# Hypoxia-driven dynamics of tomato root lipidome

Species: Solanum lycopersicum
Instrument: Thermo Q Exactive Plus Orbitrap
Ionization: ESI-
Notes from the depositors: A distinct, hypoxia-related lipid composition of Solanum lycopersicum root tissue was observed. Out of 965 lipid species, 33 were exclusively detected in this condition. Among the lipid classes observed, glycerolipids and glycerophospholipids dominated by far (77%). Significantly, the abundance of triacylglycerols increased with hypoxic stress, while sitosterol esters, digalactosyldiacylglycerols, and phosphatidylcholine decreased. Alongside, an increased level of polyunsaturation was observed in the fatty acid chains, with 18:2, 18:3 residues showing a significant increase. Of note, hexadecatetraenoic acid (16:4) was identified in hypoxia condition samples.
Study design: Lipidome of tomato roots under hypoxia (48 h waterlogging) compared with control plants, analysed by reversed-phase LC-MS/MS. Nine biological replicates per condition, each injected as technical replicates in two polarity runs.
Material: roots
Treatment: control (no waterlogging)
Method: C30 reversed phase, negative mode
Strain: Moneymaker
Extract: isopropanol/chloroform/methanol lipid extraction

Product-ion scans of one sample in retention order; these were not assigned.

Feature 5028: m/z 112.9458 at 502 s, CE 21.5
68.9942 100.0

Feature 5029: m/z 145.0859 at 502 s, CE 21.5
99.9242 7.9
100.9321 78.5
101.9323 9.7
115.9193 100.0
116.9194 10.2
116.9272 4.6

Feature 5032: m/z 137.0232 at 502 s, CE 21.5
81.0941 15.6
93.0331 86.9
137.0235 100.0

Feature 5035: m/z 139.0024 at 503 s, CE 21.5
71.0821 51.5
71.0877 92.4
71.0912 77.5
111.0074 100.0
139.0028 91.0

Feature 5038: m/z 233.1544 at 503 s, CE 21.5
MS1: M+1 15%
77.9627 0.9
83.0484 1.1
159.0650 2.2
233.1541 100.0

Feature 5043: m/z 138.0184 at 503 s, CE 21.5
108.0203 9.4
138.0183 100.0

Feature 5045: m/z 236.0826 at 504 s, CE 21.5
87.9235 12.0
91.9301 17.3
103.9188 30.6
112.9840 16.1
174.0093 34.7
176.0243 80.3
178.0402 100.0
200.8523 13.4
236.0842 21.6

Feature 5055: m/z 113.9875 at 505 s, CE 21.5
68.9942 100.0
69.9976 81.4
97.9298 47.2
113.9876 19.5

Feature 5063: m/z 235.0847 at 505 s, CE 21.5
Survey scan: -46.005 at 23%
62.9307 27.9
77.0804 23.4
90.9318 37.0
96.9887 22.9
103.9189 34.2
128.9837 38.8
145.0154 100.0
146.9583 61.5
177.9683 25.7
184.2042 26.9
199.8507 31.9
215.9097 26.8

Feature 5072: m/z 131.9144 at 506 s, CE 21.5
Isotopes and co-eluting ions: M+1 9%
99.9243 7.6
100.9321 5.2
115.9193 100.0

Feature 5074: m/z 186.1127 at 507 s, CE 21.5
115.9196 3.3
125.0958 66.6
142.0948 3.9
142.1242 2.6
142.8970 8.1
158.8923 13.4
186.1127 100.0

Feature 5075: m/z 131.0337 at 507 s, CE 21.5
66.9988 4.4
69.0506 3.8
71.0587 4.7
85.0643 10.4
87.0438 26.7
98.9377 5.1
99.9241 31.9
108.1311 3.9
113.0228 5.1
113.9249 100.0
131.0335 15.1

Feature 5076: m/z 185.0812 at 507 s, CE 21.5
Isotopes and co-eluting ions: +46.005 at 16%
74.9241 5.4
82.0132 5.8
99.9241 9.0
123.0803 11.6
125.0957 21.1
127.8879 8.1
140.8662 6.7
140.8986 48.4
141.0910 100.0
156.8937 63.0
167.0700 6.4
185.0812 59.5

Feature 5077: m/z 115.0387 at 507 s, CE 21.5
68.9943 9.0
70.9827 3.1
97.9298 11.2
99.9243 100.0

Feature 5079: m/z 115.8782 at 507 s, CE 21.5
99.9243 100.0

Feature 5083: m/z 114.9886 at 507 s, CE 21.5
68.9942 11.2
97.9299 9.4
99.9243 100.0

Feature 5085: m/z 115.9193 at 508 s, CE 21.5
99.9243 12.1
115.9193 100.0

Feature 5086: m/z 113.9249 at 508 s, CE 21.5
68.9942 30.7
69.9976 26.8
97.9298 13.0
113.9249 100.0

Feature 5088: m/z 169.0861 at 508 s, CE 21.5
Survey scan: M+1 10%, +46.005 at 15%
71.0487 7.5
83.0489 3.2
86.8967 3.1
97.0643 6.6
125.0595 9.7
125.0957 100.0
126.0984 3.3
169.0862 38.5

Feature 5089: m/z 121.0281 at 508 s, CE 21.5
68.9865 10.1
68.9907 38.9
94.0283 5.7
121.0281 100.0

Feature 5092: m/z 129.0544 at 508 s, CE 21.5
65.0298 25.7
84.9838 26.2
85.0279 83.5
88.0615 24.4
99.9243 100.0
101.0228 31.6
129.0540 32.4

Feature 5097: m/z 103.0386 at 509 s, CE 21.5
57.0331 100.0
59.0487 24.9
99.9241 29.7
100.9245 91.6
103.0384 43.4

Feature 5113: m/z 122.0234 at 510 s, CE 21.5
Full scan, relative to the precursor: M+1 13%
70.9757 12.4
70.9797 9.3
94.0281 29.5
122.0233 100.0

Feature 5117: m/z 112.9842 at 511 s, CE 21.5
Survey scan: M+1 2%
68.9942 100.0
112.9842 9.4

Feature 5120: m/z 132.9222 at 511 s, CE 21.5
100.9321 9.3
115.9193 100.0
116.9197 4.3
132.9222 19.3

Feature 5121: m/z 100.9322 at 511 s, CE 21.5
83.9294 0.6
100.9322 100.0

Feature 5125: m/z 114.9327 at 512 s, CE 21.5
68.9942 14.4
69.0023 14.9
69.0066 12.2
97.9299 10.3
99.9243 89.7
114.9327 100.0

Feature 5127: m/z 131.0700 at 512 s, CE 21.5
85.0642 13.2
87.0436 33.2
87.9533 3.9
93.0204 4.0
99.9243 37.0
113.0232 4.4
113.9249 100.0
131.0702 24.6

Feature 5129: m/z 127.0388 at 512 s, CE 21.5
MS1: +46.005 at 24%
55.9529 13.5
69.9592 32.3
69.9634 100.0
83.0487 48.2

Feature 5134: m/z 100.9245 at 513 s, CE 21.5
99.9243 36.3
100.9020 0.7
100.9246 30.7
100.9321 100.0
100.9659 0.9
101.0228 0.6

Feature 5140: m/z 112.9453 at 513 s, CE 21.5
68.9942 100.0

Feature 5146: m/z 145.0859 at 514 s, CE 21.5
99.9243 5.8
100.9321 68.3
101.0593 3.2
101.9324 6.6
115.9193 100.0
116.9195 11.4
116.9273 3.9

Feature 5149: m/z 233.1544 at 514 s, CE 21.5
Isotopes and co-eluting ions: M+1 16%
64.9717 0.8
76.9363 0.9
97.0644 0.9
159.0649 2.3
224.7668 0.8
233.1541 100.0

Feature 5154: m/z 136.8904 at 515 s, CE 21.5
63.9653 1.3
80.0025 1.4
93.0329 11.0
93.0443 1.4
136.8905 100.0

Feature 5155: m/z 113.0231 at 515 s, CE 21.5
68.9942 100.0

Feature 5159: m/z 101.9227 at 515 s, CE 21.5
99.9243 100.0
101.9227 51.3

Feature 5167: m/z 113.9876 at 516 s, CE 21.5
68.9942 100.0
69.9976 81.9
97.9298 42.1
113.9875 16.7

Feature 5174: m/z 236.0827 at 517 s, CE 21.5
58.9721 11.7
70.0946 24.5
70.0987 72.7
87.9238 19.7
91.9299 14.0
103.9187 43.6
119.0801 11.5
145.9296 12.0
174.0088 35.3
176.0245 83.3
178.0401 100.0
190.9289 12.8
231.1979 11.5
236.0835 26.8

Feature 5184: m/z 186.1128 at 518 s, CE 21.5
68.8953 2.4
75.0344 2.8
77.9609 2.6
125.0959 63.0
139.8885 4.5
142.0943 3.9
142.8970 9.9
158.8921 13.8
169.0870 3.1
186.1126 100.0

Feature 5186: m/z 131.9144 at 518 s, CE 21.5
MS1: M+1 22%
99.9243 6.3
100.9320 5.1
115.9193 100.0

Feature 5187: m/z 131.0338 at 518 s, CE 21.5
85.0642 10.7
87.0436 33.5
99.9244 29.3
111.0491 4.2
113.0229 4.5
113.9249 100.0
131.0335 11.7

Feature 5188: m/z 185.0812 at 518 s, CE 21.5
56.0022 6.4
56.0047 6.9
123.0802 9.9
125.0957 19.0
127.8884 7.8
130.0488 6.2
139.8884 8.5
140.8984 37.5
141.0910 100.0
156.8938 48.7
185.0811 71.0

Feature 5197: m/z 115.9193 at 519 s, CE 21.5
99.9243 11.5
115.9194 100.0

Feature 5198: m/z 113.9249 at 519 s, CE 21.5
68.9942 35.1
69.9976 30.4
97.9298 11.9
113.9249 100.0

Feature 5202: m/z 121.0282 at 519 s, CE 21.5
94.0285 4.9
121.0281 100.0

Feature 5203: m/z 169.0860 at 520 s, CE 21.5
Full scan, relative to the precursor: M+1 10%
71.0486 8.0
83.0488 3.8
97.0644 5.3
123.0804 4.0
125.0596 8.4
125.0959 100.0
169.0859 39.1

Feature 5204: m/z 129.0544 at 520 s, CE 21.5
84.9838 26.7
85.0280 100.0
97.9295 17.0
99.9243 89.4
101.0229 38.9
129.0547 30.9

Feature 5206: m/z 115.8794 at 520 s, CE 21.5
99.9243 100.0

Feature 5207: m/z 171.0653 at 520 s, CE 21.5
99.0802 11.1
109.0648 7.6
111.0801 7.5
127.0751 100.0
127.1114 23.6
171.0653 32.1

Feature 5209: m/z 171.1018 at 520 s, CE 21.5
62.8979 6.4
109.0641 12.4
111.0807 6.9
115.9193 6.3
125.0417 6.1
127.0750 100.0
127.1116 10.9
171.1016 61.0

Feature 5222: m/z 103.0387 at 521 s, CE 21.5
57.0331 100.0
59.0487 9.7
99.9244 18.5
100.9244 58.3
103.0385 44.1

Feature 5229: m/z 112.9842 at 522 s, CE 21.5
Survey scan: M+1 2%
68.9942 100.0
112.9842 10.4

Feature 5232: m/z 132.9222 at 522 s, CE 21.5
100.9322 9.0
115.9194 100.0
116.9195 4.8
132.9221 19.9

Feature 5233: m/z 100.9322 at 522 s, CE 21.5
99.9243 31.0
100.8991 0.6
100.9246 29.2
100.9322 100.0
100.9616 0.6

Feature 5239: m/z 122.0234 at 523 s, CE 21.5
63.0700 4.7
70.9422 27.8
70.9452 8.1
94.0282 35.9
97.1249 4.8
122.0235 100.0

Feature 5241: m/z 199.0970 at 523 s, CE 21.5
96.9250 33.0
97.9301 32.7
99.9243 34.2
110.9416 39.9
118.8535 14.3
152.9153 18.9
154.8945 16.8
155.1064 98.5
156.8937 52.1
182.8601 24.1
199.0968 100.0

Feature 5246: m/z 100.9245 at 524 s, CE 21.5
83.9292 1.9
100.9246 100.0

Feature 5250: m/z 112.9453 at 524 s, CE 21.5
68.9942 100.0

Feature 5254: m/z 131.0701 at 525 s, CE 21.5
73.8990 4.3
85.0643 13.9
87.0435 37.2
96.9300 4.4
98.9377 11.8
99.9243 37.8
113.9248 100.0
131.0700 28.7

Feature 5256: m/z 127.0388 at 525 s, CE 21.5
52.3292 14.3
70.4479 100.0
72.2009 13.2
83.0488 60.3
127.0388 24.4

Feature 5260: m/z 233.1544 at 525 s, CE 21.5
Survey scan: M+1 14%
69.0061 0.7
83.0484 1.4
140.1159 1.0
144.9508 1.1
159.0658 1.4
220.1823 0.8
233.1541 100.0

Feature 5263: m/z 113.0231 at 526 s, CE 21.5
68.9942 100.0

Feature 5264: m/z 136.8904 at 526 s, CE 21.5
93.0332 16.9
136.8905 100.0
